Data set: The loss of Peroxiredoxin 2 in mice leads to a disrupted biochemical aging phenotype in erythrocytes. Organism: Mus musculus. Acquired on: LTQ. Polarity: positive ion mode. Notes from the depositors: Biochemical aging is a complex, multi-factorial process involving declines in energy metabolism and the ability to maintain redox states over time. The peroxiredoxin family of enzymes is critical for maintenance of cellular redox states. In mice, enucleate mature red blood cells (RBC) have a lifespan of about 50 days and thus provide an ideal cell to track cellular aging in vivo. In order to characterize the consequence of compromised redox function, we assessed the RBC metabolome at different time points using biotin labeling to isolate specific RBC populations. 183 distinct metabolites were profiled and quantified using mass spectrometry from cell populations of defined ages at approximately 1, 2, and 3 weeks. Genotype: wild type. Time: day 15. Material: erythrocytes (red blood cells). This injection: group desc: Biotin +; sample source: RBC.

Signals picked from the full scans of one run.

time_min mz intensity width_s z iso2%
5.82 501.7 3.2e4 2 - -
5.82 851.5 2.4e4 3 - -
5.82 208.2 2.4e4 4 - -
5.82 532.2 2.2e4 2 - -
5.82 345.2 2.1e4 8 - -
5.82 855.7 1.8e4 2 1 -
5.82 160.3 1.8e4 11 - -
5.82 415.2 1.1e4 2 - -
5.82 919.6 9.2e3 4 - -
5.83 224.2 2.2e4 4 - -
5.83 688.4 1.5e4 3 - -
5.83 507.3 1.5e4 3 - -
5.83 863.2 1.3e4 5 - -
5.83 127.2 1.2e4 4 - -
5.83 262.2 9.1e3 6 - -
5.83 726.7 8.9e3 4 - -
5.83 529.6 8.0e3 2 - -
5.83 868.1 7.0e4 6 - -
5.83 375.3 3.9e4 4 - -
5.83 672.4 1.9e4 4 - -
5.83 700.5 1.7e4 5 - -
5.83 821.5 1.7e4 5 - -
5.83 578.3 1.6e4 3 - -
5.83 192.0 1.3e4 7 - -
5.83 864.5 1.3e4 4 - -
5.83 903.7 1.3e4 4 - -
5.83 704.3 1.2e4 5 - -
5.83 236.2 9.6e3 14 - -
5.83 275.3 7.8e3 4 - -
5.84 369.4 4.7e4 3 - -
5.84 867.7 2.8e4 5 - -
5.84 853.3 2.3e4 3 - -
5.84 336.6 2.1e4 3 - -
5.84 912.3 1.7e4 5 - -
5.84 230.2 1.5e4 12 - -
5.84 689.5 1.4e4 3 - -
5.84 865.6 1.2e4 4 - -
5.84 905.9 1.1e4 2 - -
5.84 222.2 1.1e4 9 - -
5.85 180.3 6.4e4 12 - -
5.85 897.4 5.0e4 2 - -
5.85 604.4 2.6e4 5 - -
5.85 642.5 1.8e4 2 - -
5.85 606.2 1.4e4 6 - -
5.85 679.2 1.4e4 2 - -
5.85 876.5 2.5e4 12 - -
5.85 357.2 2.4e4 4 - -
5.85 598.4 2.2e4 2 - -
5.85 867.1 2.2e4 4 - -
5.85 609.9 2.0e4 3 - -
5.85 373.2 1.8e4 5 - -
5.85 883.2 1.8e4 2 1 -
5.85 706.5 1.8e4 2 - -
5.85 340.5 1.7e4 4 - -
5.85 283.3 1.4e4 4 - -
5.85 231.1 1.3e4 14 - -
5.85 899.1 1.3e4 3 - -
5.86 284.3 6.3e4 2 1 -
5.86 623.9 5.6e4 5 - -
5.86 645.5 2.7e4 2 - -
5.86 554.4 2.6e4 3 1 -
5.86 805.9 2.2e4 1 - -
5.86 771.4 2.2e4 8 - -
5.86 675.1 2.2e4 7 - -
5.86 433.1 2.0e4 2 - -
5.86 882.4 1.9e4 5 - -
5.86 648.3 1.8e4 3 - -
5.86 559.7 1.8e4 3 - -
5.86 848.5 1.8e4 4 - -
5.86 379.3 1.7e4 3 - -
5.86 870.3 1.7e4 5 - -
5.86 900.7 1.7e4 3 - -
5.86 602.1 1.6e4 3 - -
5.86 328.2 1.6e4 3 - -
5.86 251.2 1.5e4 10 - -
5.86 861.4 1.4e4 2 - -
5.86 667.5 1.4e4 5 - -
5.86 309.2 1.4e4 4 - -
5.86 244.2 1.4e4 18 - -
5.86 610.1 1.3e4 3 - -
5.86 163.2 1.3e4 9 - -
5.86 530.2 1.0e4 5 - -
5.87 601.4 2.9e4 3 - -
5.87 791.5 2.9e4 6 - -
5.87 209.1 2.3e4 5 - -
5.87 623.4 2.2e4 4 - -
5.87 902.4 1.6e4 8 1 -
5.87 888.2 1.6e4 9 1 -
5.87 605.3 1.5e4 3 - -
5.87 600.3 1.5e4 8 - -
5.87 863.8 1.4e4 1 - -
5.87 886.0 1.4e4 6 - -
5.87 321.4 1.3e4 7 - -
5.87 681.1 9.2e3 2 - -
5.87 557.4 4.0e4 2 - -
5.87 579.5 3.7e4 3 1 -
5.87 195.0 2.5e4 14 - -
5.87 866.2 1.9e4 4 - -
5.87 686.5 1.8e4 5 - -
5.87 875.6 1.5e4 5 - -
5.87 914.7 1.1e4 3 - -
5.87 471.3 1.0e4 7 - -
5.87 424.4 9.8e3 11 - -
5.88 675.5 4.5e4 3 - -
5.88 466.3 3.5e4 2 - -
5.88 789.6 1.9e4 4 - -
5.88 306.3 1.5e4 8 - -
5.88 697.5 1.5e4 3 - -
5.88 443.7 1.4e4 3 - -
5.88 282.1 1.1e4 3 - -
5.88 885.0 1.0e4 4 - -
5.88 616.3 7.7e3 5 - -
5.89 510.2 4.8e4 3 1 -
5.89 676.3 3.3e4 3 - -
5.89 223.2 2.5e4 9 - -
5.89 926.2 2.0e4 3 - -
5.89 378.3 1.8e4 6 - -
5.89 898.6 1.8e4 4 - -
5.89 869.8 1.6e4 3 - -
5.89 626.4 1.4e4 3 - -
5.89 261.3 1.1e4 7 - -
5.89 274.2 1.1e4 9 - -
5.89 930.5 1.0e4 3 - -
5.90 497.5 4.9e4 3 - -
5.90 492.0 3.7e4 3 - -
5.90 513.5 2.7e4 3 1 -
5.90 519.3 2.6e4 3 - -
5.90 481.3 2.3e4 2 - -
5.90 358.4 2.2e4 4 - -
5.90 566.3 1.8e4 5 - -
5.90 625.6 1.7e4 5 - -
5.90 665.1 1.2e4 5 - -
5.90 705.5 1.2e4 7 - -
5.90 192.2 1.1e4 6 - -
5.90 518.2 1.1e4 4 - -
5.90 134.2 1.0e4 13 - -
5.90 263.1 9.7e3 5 - -
5.90 574.3 7.9e3 6 - -
5.90 964.4 7.5e3 4 - -
5.90 830.9 5.8e4 2 - -
5.90 818.7 4.8e4 5 - -
5.90 436.1 4.5e4 6 - -
5.90 464.0 3.8e4 4 1 -
5.90 520.5 3.5e4 3 1 -
5.90 240.2 3.2e4 3 - -
5.90 490.3 2.0e4 3 - -
5.90 840.3 1.8e4 6 - -
5.90 881.7 1.6e4 3 - -
5.90 302.3 1.6e4 5 - -
5.90 888.8 1.6e4 3 - -
5.90 310.3 1.4e4 6 - -
5.90 612.3 1.3e4 4 - -
5.90 483.1 1.3e4 5 - -
5.90 352.3 1.0e4 6 - -
5.90 611.0 9.8e3 7 - -
5.90 247.2 9.8e3 10 - -
5.90 892.1 9.0e3 4 - -
5.91 404.4 3.7e4 3 - -
5.91 927.0 3.6e4 2 - -
5.91 779.0 3.4e4 2 1 -
5.91 772.9 2.5e4 2 - -
5.91 792.6 2.2e4 3 - -
5.91 823.6 2.2e4 6 - -
5.91 877.5 2.1e4 5 - -
5.91 682.3 1.8e4 3 - -
5.91 896.1 1.6e4 5 - -
5.91 737.5 1.5e4 3 - -
5.91 489.4 1.5e4 4 - -
5.91 351.4 1.4e4 3 - -
5.91 848.0 1.2e4 4 - -
5.91 341.5 9.4e3 5 - -
5.91 374.3 9.0e3 5 - -
5.91 893.2 9.0e3 3 - -
5.91 320.7 8.9e3 3 - -
5.91 347.3 8.7e3 7 - -
5.92 777.6 6.7e4 2 - -
5.92 776.6 6.0e4 2 - -
5.92 790.5 5.2e4 6 - -
5.92 830.5 4.6e4 10 - -
5.92 197.2 3.5e4 5 - -
5.92 775.8 3.1e4 3 - -
5.92 429.4 2.2e4 3 - -
5.92 911.3 1.4e4 5 - -
5.92 845.8 1.4e4 3 - -
5.92 726.3 1.4e4 5 - -
5.92 242.3 1.3e4 5 - -
5.92 475.3 1.2e4 8 - -
5.92 262.2 1.2e4 5 - -
5.92 879.6 1.1e4 2 - -
5.92 296.3 1.0e4 10 - -
5.92 539.1 8.4e3 7 - -
5.92 502.2 8.1e3 3 - -
5.92 318.3 7.7e3 3 - -
5.92 387.3 6.1e4 2 - -
5.92 780.5 5.1e4 4 1 -
5.92 383.5 4.5e4 8 - -
5.92 205.1 4.2e4 23 - -
5.92 371.2 4.0e4 2 - -
5.92 766.5 3.7e4 5 - -
5.92 645.1 3.5e4 3 - -
5.92 746.4 3.4e4 7 - -
5.92 434.3 2.6e4 4 - -
5.92 431.3 2.6e4 6 - -
5.92 874.5 2.5e4 1 - -
5.92 433.3 2.1e4 2 - -
5.92 175.1 1.9e4 9 - -
5.92 476.0 1.8e4 2 - -
5.92 366.2 1.6e4 2 - -
5.92 158.2 1.6e4 2 - -
5.92 334.3 1.5e4 3 - -
5.92 680.2 1.5e4 2 - -
5.92 724.2 1.4e4 2 - -
5.92 565.7 1.4e4 3 - -
5.92 913.1 1.4e4 3 - -
5.92 438.3 1.0e4 5 - -
5.92 920.5 9.7e3 6 - -
5.92 543.3 9.5e3 4 - -
5.92 315.3 9.4e3 8 - -
5.92 141.2 9.1e3 4 - -
5.93 547.6 4.1e4 3 1 -
5.93 477.9 3.6e4 5 1 -
5.93 307.2 3.2e4 4 - -
5.93 783.5 3.1e4 5 - -
5.93 329.4 3.0e4 4 - -
5.93 830.0 2.6e4 3 - -
5.93 896.7 2.3e4 4 - -
5.93 114.1 2.1e4 4 - -
5.93 680.9 2.0e4 2 - -
5.93 381.3 1.8e4 4 - -
5.93 229.2 1.8e4 2 - -
5.93 272.2 1.6e4 9 - -
5.93 901.5 1.5e4 2 - -
5.93 342.3 1.2e4 6 - -
5.93 447.4 1.2e4 4 - -
5.93 957.7 1.2e4 4 - -
5.93 477.2 1.2e4 2 - -
5.93 294.2 9.8e3 8 - -
5.93 281.3 9.2e3 5 - -
5.93 750.5 8.8e3 5 - -
5.93 652.5 8.2e3 4 - -
5.94 838.5 3.2e4 4 - -
5.94 376.2 2.5e4 3 - -
5.94 774.3 2.5e4 4 - -
5.94 955.9 2.2e4 5 - -
5.94 644.0 1.9e4 4 - -
5.94 164.3 1.8e4 5 - -
5.94 855.4 1.8e4 3 - -
5.94 679.7 1.7e4 5 - -
5.94 547.1 1.7e4 6 - -
5.94 437.0 1.6e4 2 - -
5.94 365.7 1.5e4 2 - -
5.94 590.0 1.5e4 2 - -
5.94 254.2 1.4e4 5 - -
5.94 410.6 5.7e4 5 - -
5.94 851.7 2.5e4 4 1 -
5.94 772.5 2.3e4 4 1 -
5.94 434.7 2.2e4 3 - -
5.94 188.1 1.7e4 3 - -
5.94 227.2 1.6e4 6 - -
5.94 191.1 1.4e4 8 - -
5.94 179.2 1.4e4 6 - -
5.94 189.1 1.2e4 3 - -
5.94 910.4 1.1e4 3 - -
5.94 550.1 1.1e4 2 - -
5.94 155.1 1.1e4 3 - -
5.94 679.2 1.0e4 4 - -
5.94 143.2 9.2e3 3 - -
5.94 906.9 7.9e3 3 - -
5.95 416.4 2.2e4 5 - -
5.95 861.5 1.8e4 2 - -
5.95 955.4 1.6e4 4 1 -
5.95 190.2 1.6e4 2 - -
5.95 900.4 1.3e4 4 - -
5.95 755.3 1.2e4 3 - -
5.95 282.3 8.3e3 4 - -
5.95 221.1 7.9e3 4 - -
5.96 662.8 5.1e4 2 - -
5.96 256.3 2.5e4 3 - -
5.96 774.5 2.0e4 5 - -
5.96 718.3 1.7e4 3 - -
5.96 533.3 1.5e4 3 - -
5.96 878.5 1.4e4 4 - -
5.96 238.2 1.2e4 4 - -
5.96 326.4 1.0e4 8 - -
5.96 678.4 8.9e3 3 - -
5.96 149.0 4.0e4 13 - -
5.96 643.1 3.2e4 5 - -
5.96 367.3 3.1e4 3 - -
5.96 172.2 2.6e4 4 - -
5.96 723.6 2.2e4 3 - -
5.96 772.1 1.8e4 3 - -
5.96 854.4 1.4e4 4 - -
5.96 685.3 1.3e4 7 - -
5.96 211.1 1.3e4 2 - -
5.96 295.2 1.1e4 6 - -
5.96 957.1 9.6e3 5 - -
5.96 364.2 7.4e3 2 - -
5.97 664.3 2.4e4 2 - -
5.97 174.2 2.1e4 3 - -
5.97 716.3 1.7e4 8 - -
5.97 194.2 1.7e4 4 - -
5.97 903.7 1.5e4 3 - -
5.97 331.1 1.4e4 5 - -
5.97 656.5 1.4e4 5 - -
5.97 469.2 1.3e4 1 - -
5.97 461.4 1.1e4 3 - -
5.97 444.3 8.8e3 7 - -
5.98 730.6 3.8e4 5 - -
5.98 831.4 3.1e4 1 - -
5.98 266.3 1.0e4 5 - -
5.98 466.2 8.2e3 2 - -
5.99 440.1 6.5e4 4 - -
5.99 733.0 6.1e4 2 - -
5.99 856.3 5.7e4 6 - -
5.99 836.4 5.0e4 8 - -
5.99 748.6 4.0e4 3 - -
5.99 880.5 1.1e4 2 - -
5.99 399.3 4.3e4 6 - -
5.99 797.7 3.4e4 4 - -
5.99 844.8 2.8e4 2 - -
5.99 267.2 2.0e4 3 - -
5.99 860.4 1.7e4 2 - -
5.99 862.3 1.6e4 4 - -
5.99 612.5 7.8e3 3 - -
6.00 818.5 4.0e4 5 - -
6.00 467.3 3.7e4 4 - -
6.00 468.1 3.7e4 2 - -
6.00 780.5 3.1e4 1 - -
6.00 848.8 2.6e4 2 - -
6.00 619.0 2.4e4 2 - -
6.00 507.5 2.0e4 4 - -
6.00 525.2 1.9e4 5 - -
6.00 898.9 8.1e3 4 - -
6.00 730.3 4.7e4 3 - -
6.00 873.3 4.2e4 3 - -
6.00 299.3 4.1e4 8 - -
6.00 523.9 3.6e4 5 - -
6.00 954.6 3.0e4 5 1 -
6.00 604.3 2.6e4 3 - -
6.00 564.4 1.2e4 3 - -
6.01 496.6 6.4e4 3 - -
6.01 620.7 5.5e4 2 - -
6.01 795.5 4.7e4 3 - -
6.01 837.4 3.3e4 6 - -
6.01 889.7 2.4e4 3 - -
6.01 459.3 1.9e4 4 - -
6.01 871.4 1.7e4 5 - -
6.01 563.5 1.7e4 3 - -
6.01 717.6 1.6e4 4 - -
6.01 896.3 1.2e4 2 - -
6.01 422.9 8.1e3 4 - -
6.02 825.1 7.1e4 3 - -
6.02 524.3 4.1e4 5 - -
6.02 857.2 4.0e4 3 - -
6.02 564.8 2.5e4 2 - -
6.03 815.8 4.4e4 3 - -
6.03 297.2 1.8e4 6 - -
6.03 529.9 1.6e4 2 - -
6.03 131.2 7.6e3 5 - -
6.03 829.2 6.1e4 2 - -
6.03 757.8 3.7e4 2 - -
6.03 754.6 2.9e4 3 - -
6.03 343.1 1.4e4 3 - -
6.03 480.4 1.1e4 3 - -
6.03 756.6 1.1e4 3 - -
6.04 364.4 5.1e4 3 1 -
6.04 496.1 2.9e4 2 1 -
6.05 367.3 2.7e4 5 - -
6.05 130.2 4.4e4 8 - -
6.05 856.6 2.4e4 2 1 -
6.05 890.4 1.6e4 5 1 -
6.05 462.2 9.8e3 4 - -
6.05 522.2 9.5e3 3 - -
6.05 277.2 8.0e3 3 - -
6.05 249.2 7.5e3 3 - -
6.06 205.1 4.6e4 3 - -
6.06 336.7 2.3e4 2 - -
6.06 285.3 1.7e4 2 - -
6.06 388.4 1.5e4 2 - -
6.06 983.5 1.4e4 3 - -
6.06 637.8 9.1e3 3 - -
6.06 685.2 9.1e3 3 - -
6.07 133.1 2.7e4 4 - -
6.07 834.8 1.6e4 4 - -
6.07 172.3 1.3e4 3 - -
6.07 118.2 9.3e3 3 - -
6.07 844.5 1.8e4 4 1 -
6.07 363.2 1.7e4 5 - -
6.07 306.4 1.5e4 2 - -
6.07 886.7 1.3e4 2 - -
6.07 689.5 1.1e4 6 - -
6.07 332.2 9.2e3 2 - -
6.08 745.4 4.9e4 5 - -
6.08 888.4 2.7e4 3 - -
6.08 683.0 1.9e4 4 - -
6.08 773.7 1.2e4 2 - -
6.08 747.6 1.1e4 3 - -
6.08 742.3 1.1e4 3 - -
6.08 261.4 1.0e4 2 - -
6.08 564.3 9.3e3 3 - -
